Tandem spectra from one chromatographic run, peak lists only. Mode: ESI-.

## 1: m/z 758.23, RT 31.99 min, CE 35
|m/z|int|
|---:|---:|
|410.34|58|
|458.25|17|
|480.31|22|
|507.30|423|
|522.00|17|
|525.11|49|
|537.99|16|
|542.50|17|
|573.05|21|
|593.32|32|
|609.29|91|
|612.41|16|
|628.34|21|
|629.41|18|
|635.07|19|
|678.56|19|
|692.14|53|
|696.08|24|
|698.20|24|
|704.42|17|
|710.27|247|
|713.45|64|
|722.10|112|
|727.25|76|
|728.42|186|
|735.45|20|
|739.52|190|
|740.37|999|

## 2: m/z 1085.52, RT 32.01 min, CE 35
|m/z|int|
|---:|---:|
|535.36|21|
|723.37|29|
|924.43|17|
|954.45|22|
|966.60|37|
|979.44|19|
|997.57|81|
|999.56|14|
|1005.43|14|
|1010.53|29|
|1011.49|31|
|1023.47|137|
|1024.52|13|
|1041.50|999|
|1043.54|18|
|1053.93|12|
|1055.62|24|
|1062.88|31|
|1063.64|19|
|1067.47|170|
|1068.51|18|

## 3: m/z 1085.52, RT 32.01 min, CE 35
|m/z|int|
|---:|---:|
|535.35|15|
|536.34|12|
|723.49|35|
|954.44|17|
|966.55|34|
|967.49|20|
|979.85|26|
|997.53|72|
|998.54|41|
|999.51|14|
|1000.52|10|
|1010.48|31|
|1011.49|35|
|1012.55|17|
|1023.48|148|
|1024.53|101|
|1041.51|999|
|1042.55|505|
|1043.51|13|
|1049.44|13|
|1055.49|25|
|1056.67|10|
|1063.77|21|
|1067.45|164|
|1068.56|93|

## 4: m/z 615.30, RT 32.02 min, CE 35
|m/z|int|
|---:|---:|
|450.26|20|
|451.32|11|
|468.31|362|
|469.34|96|
|486.29|24|
|579.33|158|
|580.43|50|
|597.37|999|
|598.40|307|

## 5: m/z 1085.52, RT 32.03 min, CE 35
|m/z|int|
|---:|---:|
|724.45|16|
|955.53|22|
|967.52|21|
|968.50|11|
|980.58|16|
|997.41|15|
|998.56|57|
|999.51|31|
|1000.48|12|
|1011.44|40|
|1012.62|36|
|1024.41|136|
|1025.45|77|
|1042.46|999|
|1043.50|404|
|1044.50|12|
|1050.74|10|
|1056.51|30|
|1057.65|19|
|1061.01|13|
|1068.53|160|
|1069.48|81|
|1070.50|27|

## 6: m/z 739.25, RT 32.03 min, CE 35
|m/z|int|
|---:|---:|
|458.20|19|
|459.48|12|
|460.37|16|
|486.13|12|
|487.22|36|
|488.28|18|
|570.23|12|
|571.34|23|
|690.40|24|
|691.29|38|
|699.96|21|
|702.28|87|
|703.31|52|
|708.33|61|
|709.29|39|
|713.10|15|
|715.76|18|
|716.62|15|
|717.76|36|
|720.27|999|
|721.31|829|
|722.28|27|
|730.69|11|

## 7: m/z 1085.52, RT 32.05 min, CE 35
|m/z|int|
|---:|---:|
|536.47|15|
|723.38|11|
|724.52|13|
|925.45|11|
|955.60|17|
|967.55|24|
|968.54|17|
|980.38|26|
|981.64|13|
|998.56|73|
|999.50|44|
|1000.47|13|
|1011.54|29|
|1012.50|26|
|1013.53|15|
|1024.52|146|
|1025.51|91|
|1042.47|999|
|1043.51|437|
|1044.52|11|
|1056.48|29|
|1057.55|15|
|1068.49|172|
|1069.53|118|
|1072.10|11|

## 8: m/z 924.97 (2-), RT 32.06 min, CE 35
|m/z|int|
|---:|---:|
|679.48|135|
|680.51|73|
|697.32|305|
|746.27|268|
|794.40|282|
|795.08|152|
|799.11|216|
|803.44|75|
|808.08|71|
|847.82|313|
|856.76|140|
|858.67|195|
|867.57|956|
|868.22|367|
|872.67|97|
|893.90|72|
|906.42|616|
|907.53|819|
|908.40|112|
|916.08|166|
|1134.58|397|
|1135.81|164|
|1452.84|57|
|1492.77|171|
|1493.81|137|
|1589.75|999|
|1590.74|439|
|1719.04|59|

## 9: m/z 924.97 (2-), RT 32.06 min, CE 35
|m/z|int|
|---:|---:|
|611.41|78|
|679.33|233|
|697.50|290|
|746.06|140|
|746.87|144|
|750.79|187|
|794.61|276|
|795.31|111|
|799.19|143|
|799.82|113|
|808.35|175|
|847.83|210|
|858.88|182|
|867.47|770|
|868.08|887|
|893.86|124|
|906.77|207|
|907.66|795|
|908.62|118|
|916.23|368|
|1134.52|402|
|1135.60|223|
|1492.94|113|
|1493.88|73|
|1494.80|73|
|1589.80|999|
|1590.81|610|
|1591.77|156|

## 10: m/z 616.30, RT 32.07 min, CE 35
|m/z|int|
|---:|---:|
|223.36|10|
|351.33|10|
|357.22|15|
|450.40|38|
|451.41|24|
|468.31|354|
|469.37|124|
|553.40|28|
|554.30|13|
|571.53|27|
|579.36|159|
|580.48|81|
|585.87|12|
|593.82|16|
|594.57|12|
|597.41|999|
|598.40|499|
|599.22|16|
|606.32|13|
|607.03|12|

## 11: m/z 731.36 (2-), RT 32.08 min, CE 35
|m/z|int|
|---:|---:|
|382.40|120|
|403.95|14|
|479.38|45|
|491.68|16|
|539.78|23|
|583.41|27|
|687.09|29|
|695.65|42|
|701.50|40|
|702.11|26|
|707.41|46|
|708.23|47|
|709.10|27|
|710.46|86|
|711.13|24|
|712.44|64|
|713.44|108|
|714.41|14|
|716.70|999|
|722.26|71|
|723.08|38|
|838.44|26|
|868.52|64|
|869.41|19|
|953.61|53|
|965.76|29|
|983.51|242|
|984.48|64|

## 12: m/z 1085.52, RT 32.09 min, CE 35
|m/z|int|
|---:|---:|
|536.29|13|
|723.45|12|
|724.40|20|
|955.63|26|
|956.60|14|
|967.39|35|
|968.53|22|
|980.41|15|
|981.54|12|
|997.89|11|
|998.61|65|
|999.55|52|
|1011.49|20|
|1012.48|46|
|1013.56|15|
|1024.49|160|
|1025.48|127|
|1026.41|11|
|1041.75|111|
|1042.52|999|
|1043.51|634|
|1044.45|19|
|1050.62|18|
|1056.54|34|
|1057.45|17|
|1068.51|203|
|1069.51|134|
|1070.49|11|

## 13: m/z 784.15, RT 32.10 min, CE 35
|m/z|int|
|---:|---:|
|346.10|250|
|437.20|588|
|498.33|19|
|513.36|10|
|517.16|25|
|581.78|14|
|626.84|10|
|695.90|15|
|704.22|56|
|704.89|18|
|710.70|11|
|717.50|13|
|725.02|18|
|726.43|14|
|739.37|10|
|743.81|19|
|748.31|27|
|752.80|221|
|753.55|62|
|761.72|999|
|762.52|78|
|765.62|92|
|766.45|83|
|774.63|21|

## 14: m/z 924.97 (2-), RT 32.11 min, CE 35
|m/z|int|
|---:|---:|
|679.34|218|
|680.46|102|
|697.38|443|
|747.24|86|
|794.74|230|
|799.28|424|
|803.57|89|
|807.96|156|
|847.73|134|
|856.77|124|
|858.91|238|
|867.49|686|
|868.10|815|
|868.73|242|
|890.32|95|
|894.76|96|
|903.18|103|
|906.64|498|
|907.46|713|
|908.18|469|
|916.18|472|
|1134.66|297|
|1135.59|322|
|1492.71|124|
|1494.77|85|
|1589.82|999|
|1590.88|690|
|1592.04|238|

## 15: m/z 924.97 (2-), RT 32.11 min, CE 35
|m/z|int|
|---:|---:|
|679.30|112|
|680.40|54|
|697.34|160|
|698.43|57|
|746.36|161|
|750.79|75|
|790.11|49|
|794.63|312|
|799.29|85|
|808.29|115|
|809.47|47|
|847.53|98|
|856.91|107|
|858.64|68|
|867.54|507|
|868.17|244|
|876.72|58|
|888.24|82|
|889.53|82|
|906.45|999|
|907.35|509|
|908.07|160|
|915.92|53|
|1134.72|198|
|1135.66|93|
|1492.86|95|
|1589.82|562|
|1590.91|322|

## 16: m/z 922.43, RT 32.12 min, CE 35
|m/z|int|
|---:|---:|
|678.48|19|
|785.53|12|
|789.47|62|
|807.52|97|
|874.47|21|
|886.63|77|
|887.45|167|
|904.42|999|
|905.50|52|

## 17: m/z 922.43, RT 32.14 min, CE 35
|m/z|int|
|---:|---:|
|749.48|12|
|789.55|73|
|807.47|72|
|869.51|10|
|874.50|28|
|886.46|62|
|887.44|114|
|891.79|11|
|904.45|999|
|905.56|48|
|907.24|19|

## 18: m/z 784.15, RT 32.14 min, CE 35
|m/z|int|
|---:|---:|
|346.20|86|
|437.14|235|
|704.27|53|
|726.13|31|
|739.79|11|
|743.57|13|
|744.41|28|
|752.76|268|
|753.53|30|
|758.02|11|
|761.74|999|
|762.60|139|
|765.22|27|
|766.34|57|
|774.49|14|
|775.32|10|

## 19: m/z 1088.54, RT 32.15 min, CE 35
|m/z|int|
|---:|---:|
|536.20|14|
|724.34|16|
|926.63|14|
|956.16|17|
|967.90|22|
|968.73|26|
|969.64|19|
|981.53|19|
|982.72|29|
|999.49|83|
|1000.55|51|
|1001.66|12|
|1012.29|47|
|1013.62|31|
|1014.51|25|
|1025.51|167|
|1026.48|102|
|1042.52|137|
|1043.53|999|
|1044.50|562|
|1045.50|17|
|1056.85|32|
|1057.62|46|
|1058.51|21|
|1065.98|36|
|1066.68|88|
|1069.43|242|
|1070.41|141|

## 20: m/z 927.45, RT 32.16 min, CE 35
|m/z|int|
|---:|---:|
|356.20|28|
|386.15|35|
|478.41|25|
|496.37|16|
|498.51|12|
|528.20|14|
|612.29|15|
|727.36|110|
|753.40|15|
|771.30|81|
|796.60|30|
|841.50|28|
|853.41|26|
|865.52|119|
|869.19|24|
|879.12|13|
|882.98|103|
|883.59|999|
|885.31|28|
|896.49|21|
|897.49|16|
|904.60|22|
|905.30|24|
|909.45|226|
|910.25|29|
|910.94|16|
|912.28|16|
|918.01|12|

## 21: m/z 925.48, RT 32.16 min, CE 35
|m/z|int|
|---:|---:|
|677.52|58|
|679.31|151|
|680.62|98|
|697.35|211|
|698.32|69|
|746.37|124|
|747.02|60|
|750.81|119|
|795.06|230|
|799.11|218|
|803.96|134|
|807.96|171|
|808.65|63|
|847.88|360|
|856.54|111|
|859.19|85|
|867.78|999|
|868.61|265|
|879.99|56|
|890.56|85|
|894.34|130|
|895.12|61|
|898.43|57|
|906.35|175|
|907.35|936|
|908.19|188|
|910.43|64|
|916.06|379|

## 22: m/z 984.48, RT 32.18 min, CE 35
|m/z|int|
|---:|---:|
|535.31|25|
|553.41|16|
|612.30|12|
|823.47|11|
|853.55|34|
|865.39|37|
|898.50|15|
|909.38|28|
|910.40|13|
|922.44|141|
|923.58|14|
|940.52|999|
|942.58|18|
|948.40|16|
|961.80|10|
|966.38|242|
|967.39|21|

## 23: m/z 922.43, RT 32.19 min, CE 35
|m/z|int|
|---:|---:|
|678.62|12|
|767.43|23|
|789.49|101|
|807.45|76|
|869.36|19|
|874.53|25|
|886.59|82|
|887.41|152|
|892.58|13|
|898.21|12|
|904.45|999|
|905.51|38|
|907.11|21|

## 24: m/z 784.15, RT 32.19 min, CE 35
|m/z|int|
|---:|---:|
|346.09|59|
|437.17|158|
|498.27|12|
|688.64|10|
|703.99|30|
|704.67|18|
|726.09|17|
|743.84|32|
|752.50|126|
|753.15|133|
|761.72|999|
|762.57|123|
|765.39|26|
|766.20|42|

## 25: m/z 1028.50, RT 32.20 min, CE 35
|m/z|int|
|---:|---:|
|666.49|20|
|713.42|18|
|828.49|108|
|872.42|84|
|922.41|13|
|940.60|81|
|942.49|34|
|954.53|25|
|966.50|125|
|967.64|10|
|984.47|999|
|986.27|16|
|996.94|16|
|998.67|25|
|1005.86|15|
|1006.78|20|
|1010.52|200|
|1011.60|12|

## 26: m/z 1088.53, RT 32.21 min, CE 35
|m/z|int|
|---:|---:|
|724.36|11|
|725.43|13|
|939.41|10|
|956.41|15|
|968.55|37|
|981.55|15|
|998.60|14|
|999.55|71|
|1000.53|32|
|1012.36|35|
|1013.52|24|
|1023.95|12|
|1025.47|167|
|1026.54|72|
|1039.13|11|
|1041.46|14|
|1042.66|145|
|1043.53|999|
|1044.56|310|
|1045.52|13|
|1057.47|46|
|1058.60|17|
|1061.62|12|
|1066.14|10|
|1066.75|39|
|1069.51|183|
|1070.52|81|
|1071.32|12|

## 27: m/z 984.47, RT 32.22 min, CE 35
|m/z|int|
|---:|---:|
|528.20|15|
|535.34|25|
|823.56|10|
|853.43|57|
|865.59|39|
|898.50|12|
|909.53|33|
|910.74|16|
|922.45|112|
|940.57|999|
|942.57|12|
|948.65|13|
|954.54|19|
|961.57|14|
|965.43|21|
|966.46|217|
|967.43|17|

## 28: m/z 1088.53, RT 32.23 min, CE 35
|m/z|int|
|---:|---:|
|724.40|24|
|725.41|42|
|956.46|37|
|967.74|20|
|968.62|27|
|969.50|29|
|981.40|49|
|982.59|29|
|999.71|77|
|1000.58|69|
|1012.49|41|
|1013.63|52|
|1024.80|22|
|1025.56|136|
|1026.55|183|
|1027.54|20|
|1035.60|38|
|1039.40|33|
|1042.02|23|
|1042.84|155|
|1043.59|923|
|1044.54|999|
|1045.67|36|
|1051.42|26|
|1057.61|106|
|1066.53|169|
|1069.53|217|
|1070.48|217|

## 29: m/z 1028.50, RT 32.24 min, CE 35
|m/z|int|
|---:|---:|
|629.34|22|
|666.45|16|
|713.45|17|
|828.43|117|
|854.49|10|
|872.61|78|
|879.88|12|
|897.50|20|
|940.63|78|
|942.51|11|
|948.55|11|
|954.43|35|
|966.47|155|
|967.49|12|
|984.46|999|
|985.10|12|
|986.56|25|
|996.86|11|
|998.52|14|
|1006.06|37|
|1009.89|19|
|1010.50|143|
|1011.37|28|

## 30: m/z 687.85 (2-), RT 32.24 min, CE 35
|m/z|int|
|---:|---:|
|241.25|82|
|298.26|50|
|328.24|145|
|346.38|47|
|465.83|52|
|514.27|44|
|523.01|262|
|541.35|47|
|559.41|74|
|635.57|193|
|644.67|325|
|656.93|83|
|664.19|203|
|669.33|81|
|670.36|444|
|671.00|131|
|673.05|394|
|678.39|68|
|679.16|999|
|798.44|49|
|932.62|148|
|933.59|82|
|1011.63|144|
|1012.70|72|
|1029.56|651|
|1030.57|416|
|1031.57|58|
|1046.63|63|

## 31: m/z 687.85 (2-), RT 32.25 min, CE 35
|m/z|int|
|---:|---:|
|298.27|130|
|328.19|277|
|346.16|65|
|514.77|95|
|523.07|375|
|541.42|78|
|559.54|84|
|623.47|113|
|624.19|105|
|635.69|216|
|636.52|86|
|644.58|531|
|657.20|201|
|658.02|80|
|661.86|70|
|664.15|181|
|669.66|152|
|670.56|788|
|673.08|511|
|678.94|784|
|679.58|999|
|932.59|141|
|933.53|124|
|1011.56|135|
|1012.59|136|
|1029.53|944|
|1030.55|615|
|1031.69|112|

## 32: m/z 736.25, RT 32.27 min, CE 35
|m/z|int|
|---:|---:|
|458.29|29|
|485.23|25|
|569.01|20|
|571.35|11|
|676.40|13|
|677.38|10|
|688.38|34|
|691.56|56|
|700.23|48|
|706.35|49|
|713.71|48|
|714.70|24|
|718.28|999|

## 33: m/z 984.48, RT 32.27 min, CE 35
|m/z|int|
|---:|---:|
|356.32|10|
|535.39|33|
|553.20|17|
|612.54|12|
|823.34|14|
|836.41|10|
|853.52|44|
|865.55|58|
|867.47|11|
|898.62|16|
|909.48|36|
|910.52|31|
|922.41|154|
|923.46|12|
|940.48|999|
|942.49|20|
|948.71|11|
|953.54|11|
|954.64|24|
|965.67|52|
|966.46|243|
|967.64|35|

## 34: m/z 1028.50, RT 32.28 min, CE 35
|m/z|int|
|---:|---:|
|478.45|10|
|585.34|10|
|666.34|13|
|713.47|12|
|828.40|81|
|872.45|101|
|908.76|14|
|922.49|13|
|940.47|72|
|942.45|28|
|954.49|21|
|966.44|133|
|984.47|999|
|986.47|27|
|992.35|11|
|998.48|21|
|1006.32|47|
|1009.87|23|
|1010.50|147|

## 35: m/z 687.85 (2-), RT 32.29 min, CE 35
|m/z|int|
|---:|---:|
|241.13|61|
|266.17|43|
|298.29|58|
|328.24|228|
|514.33|100|
|522.88|252|
|523.63|158|
|559.27|75|
|613.50|60|
|623.58|88|
|635.41|192|
|636.22|52|
|644.43|364|
|648.25|55|
|657.04|175|
|663.79|64|
|664.50|94|
|669.72|263|
|670.59|508|
|673.16|569|
|679.15|999|
|914.75|42|
|932.49|160|
|933.64|79|
|1011.51|141|
|1012.69|88|
|1029.52|803|
|1030.62|447|

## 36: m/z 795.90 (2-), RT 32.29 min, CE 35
|m/z|int|
|---:|---:|
|412.36|48|
|430.30|42|
|622.67|32|
|644.26|32|
|705.74|48|
|715.16|42|
|727.53|29|
|728.16|33|
|736.53|245|
|737.13|29|
|743.21|137|
|745.59|155|
|746.87|35|
|751.84|68|
|752.59|25|
|756.25|237|
|765.11|999|
|766.10|30|
|773.90|322|
|774.55|144|
|777.92|417|
|778.56|214|
|780.78|23|
|786.99|126|
|908.65|36|
|1099.59|44|
|1143.61|105|
|1144.68|30|

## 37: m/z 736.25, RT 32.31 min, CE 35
|m/z|int|
|---:|---:|
|369.90|11|
|440.20|18|
|458.34|29|
|485.18|23|
|569.30|29|
|676.69|35|
|688.35|39|
|690.78|16|
|691.60|112|
|700.21|74|
|704.75|19|
|706.27|34|
|713.38|78|
|714.01|59|
|714.81|13|
|718.28|999|
|726.77|12|

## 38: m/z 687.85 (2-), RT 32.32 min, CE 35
|m/z|int|
|---:|---:|
|241.06|82|
|298.17|109|
|328.17|224|
|523.05|416|
|541.29|86|
|559.45|76|
|613.65|63|
|629.82|63|
|635.64|219|
|636.55|90|
|643.54|89|
|644.56|663|
|648.12|107|
|657.10|234|
|664.37|254|
|670.34|706|
|671.08|220|
|672.95|427|
|673.57|193|
|678.87|689|
|679.48|349|
|932.58|225|
|933.69|63|
|1011.60|241|
|1012.55|113|
|1029.55|999|
|1030.61|603|
|1046.73|158|

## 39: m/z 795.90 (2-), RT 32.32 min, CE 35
|m/z|int|
|---:|---:|
|313.18|101|
|430.30|35|
|545.25|110|
|568.40|45|
|665.40|335|
|696.83|68|
|714.66|282|
|727.46|228|
|734.63|266|
|736.41|999|
|755.92|104|
|764.98|560|
|765.62|685|
|773.97|716|
|774.78|184|
|778.16|908|
|952.47|236|
|1039.79|136|
|1063.20|406|
|1100.54|100|
|1143.38|73|

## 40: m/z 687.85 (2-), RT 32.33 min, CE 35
|m/z|int|
|---:|---:|
|298.18|50|
|328.25|175|
|346.40|48|
|513.91|73|
|514.97|54|
|523.05|243|
|623.33|79|
|624.15|39|
|636.16|59|
|643.36|41|
|644.60|240|
|645.53|40|
|656.80|77|
|657.46|67|
|664.17|139|
|665.04|50|
|670.32|202|
|671.18|134|
|673.16|533|
|679.15|999|
|680.01|130|
|932.59|126|
|933.61|56|
|1011.49|137|
|1012.55|74|
|1029.58|481|
|1030.57|423|
|1031.65|83|

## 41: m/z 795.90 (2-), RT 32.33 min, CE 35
|m/z|int|
|---:|---:|
|412.32|44|
|430.27|27|
|635.82|48|
|644.72|46|
|647.44|39|
|705.60|29|
|714.93|49|
|727.55|68|
|734.04|44|
|736.71|212|
|743.11|125|
|744.03|67|
|745.47|127|
|751.55|28|
|752.69|52|
|756.04|132|
|756.65|135|
|765.20|999|
|766.18|147|
|773.91|201|
|774.58|333|
|775.54|40|
|777.87|285|
|778.60|628|
|787.18|275|
|908.66|39|
|1143.54|101|
|1144.56|48|

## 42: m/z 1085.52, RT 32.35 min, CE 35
|m/z|int|
|---:|---:|
|535.40|20|
|723.37|24|
|924.52|13|
|954.57|14|
|966.49|41|
|979.43|19|
|997.50|76|
|999.49|17|
|1010.44|33|
|1011.49|28|
|1023.49|138|
|1024.46|13|
|1041.49|999|
|1043.56|15|
|1055.63|18|
|1067.53|182|
|1068.50|15|

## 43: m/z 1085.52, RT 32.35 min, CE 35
|m/z|int|
|---:|---:|
|535.37|22|
|723.40|24|
|724.50|13|
|937.53|14|
|954.67|21|
|966.48|35|
|967.56|32|
|979.47|13|
|980.57|24|
|997.54|73|
|998.49|71|
|1000.60|15|
|1010.48|25|
|1011.50|48|
|1012.60|28|
|1023.55|129|
|1024.50|180|
|1025.56|22|
|1041.51|999|
|1042.52|982|
|1043.38|11|
|1044.58|11|
|1049.49|15|
|1050.45|13|
|1055.45|25|
|1056.53|26|
|1067.54|149|
|1068.50|164|

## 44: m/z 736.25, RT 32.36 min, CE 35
|m/z|int|
|---:|---:|
|329.30|10|
|405.24|12|
|458.17|42|
|485.25|38|
|569.36|12|
|658.56|16|
|660.85|19|
|661.52|12|
|676.52|31|
|688.38|22|
|690.71|15|
|691.58|156|
|698.72|12|
|700.31|62|
|704.60|28|
|706.21|38|
|713.56|153|
|714.40|29|
|718.30|999|
|726.58|33|

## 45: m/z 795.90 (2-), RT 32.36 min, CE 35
|m/z|int|
|---:|---:|
|396.28|20|
|430.38|44|
|594.08|30|
|622.68|28|
|635.34|50|
|690.56|21|
|714.72|42|
|727.66|44|
|729.96|24|
|734.82|31|
|736.57|232|
|742.96|84|
|743.71|72|
|745.72|169|
|751.64|68|
|752.51|39|
|753.53|38|
|756.10|170|
|757.07|30|
|765.12|999|
|765.91|20|
|766.59|22|
|773.88|315|
|774.58|157|
|778.09|624|
|786.96|142|
|1143.66|63|
|1246.62|20|

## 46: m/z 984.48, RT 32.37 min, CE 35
|m/z|int|
|---:|---:|
|386.27|16|
|438.29|13|
|535.33|28|
|536.32|22|
|553.33|20|
|754.70|27|
|853.58|27|
|854.53|23|
|865.43|26|
|866.54|23|
|867.35|20|
|869.55|22|
|909.52|42|
|910.44|32|
|911.50|24|
|922.43|164|
|923.57|107|
|924.56|29|
|940.52|999|
|941.49|770|
|942.70|21|
|948.46|20|
|949.62|24|
|954.50|20|
|955.57|22|
|966.49|253|
|967.47|210|
|968.53|24|

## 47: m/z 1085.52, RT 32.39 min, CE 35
|m/z|int|
|---:|---:|
|535.36|16|
|723.54|20|
|924.42|17|
|954.54|15|
|966.52|35|
|979.45|18|
|997.50|95|
|999.53|14|
|1010.44|24|
|1011.52|25|
|1023.49|160|
|1024.48|11|
|1041.51|999|
|1043.50|22|
|1049.52|10|
|1055.54|22|
|1067.49|174|
|1068.50|12|

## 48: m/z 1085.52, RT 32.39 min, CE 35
|m/z|int|
|---:|---:|
|535.43|16|
|723.42|23|
|724.49|13|
|924.49|13|
|954.44|13|
|966.53|26|
|967.49|34|
|979.56|24|
|980.61|16|
|997.46|82|
|998.48|78|
|1000.60|15|
|1006.56|13|
|1010.69|23|
|1011.58|48|
|1012.57|28|
|1023.51|123|
|1024.49|126|
|1041.54|999|
|1042.53|730|
|1043.53|15|
|1044.38|14|
|1050.56|14|
|1055.49|20|
|1056.46|17|
|1067.45|132|
|1068.49|155|
|1071.08|14|

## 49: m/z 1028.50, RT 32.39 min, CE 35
|m/z|int|
|---:|---:|
|478.39|14|
|496.44|13|
|757.58|18|
|828.40|54|
|829.52|92|
|872.42|90|
|873.48|112|
|899.70|25|
|909.29|19|
|923.42|18|
|930.78|14|
|940.49|75|
|941.48|91|
|942.56|13|
|955.65|18|
|966.50|102|
|967.61|125|
|968.62|15|
|984.51|807|
|985.51|999|
|993.61|18|
|998.60|43|
|999.54|16|
|1006.88|134|
|1007.67|50|
|1010.54|146|
|1011.47|220|
|1012.54|17|

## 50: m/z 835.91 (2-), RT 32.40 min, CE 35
|m/z|int|
|---:|---:|
|697.42|46|
|710.00|19|
|712.68|26|
|732.63|16|
|754.95|246|
|759.75|27|
|760.92|50|
|769.87|601|
|776.96|301|
|778.49|51|
|782.96|62|
|787.44|17|
|791.92|999|
|792.62|24|
|794.41|15|
|796.17|26|
|798.84|93|
|800.09|26|
|804.85|132|
|809.74|66|
|812.43|26|
|813.87|998|
|817.21|80|
|818.32|225|
|819.33|21|
|820.50|45|
|826.24|56|
|1190.62|15|

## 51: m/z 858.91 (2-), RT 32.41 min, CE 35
|m/z|int|
|---:|---:|
|456.95|80|
|564.38|72|
|570.96|94|
|678.40|72|
|682.43|101|
|721.22|155|
|721.97|128|
|733.16|168|
|747.76|91|
|769.50|142|
|770.54|138|
|793.13|102|
|796.18|76|
|798.63|78|
|802.92|94|
|814.79|101|
|827.72|135|
|829.63|68|
|834.41|175|
|835.41|91|
|836.50|486|
|840.41|999|
|841.19|559|
|842.46|239|
|843.62|151|
|849.44|101|
|941.55|104|
|942.25|74|

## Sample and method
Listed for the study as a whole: food metagenome, blank sample
Instrument: LTQ-FT (Thermo Fisher Scientific)
Sample: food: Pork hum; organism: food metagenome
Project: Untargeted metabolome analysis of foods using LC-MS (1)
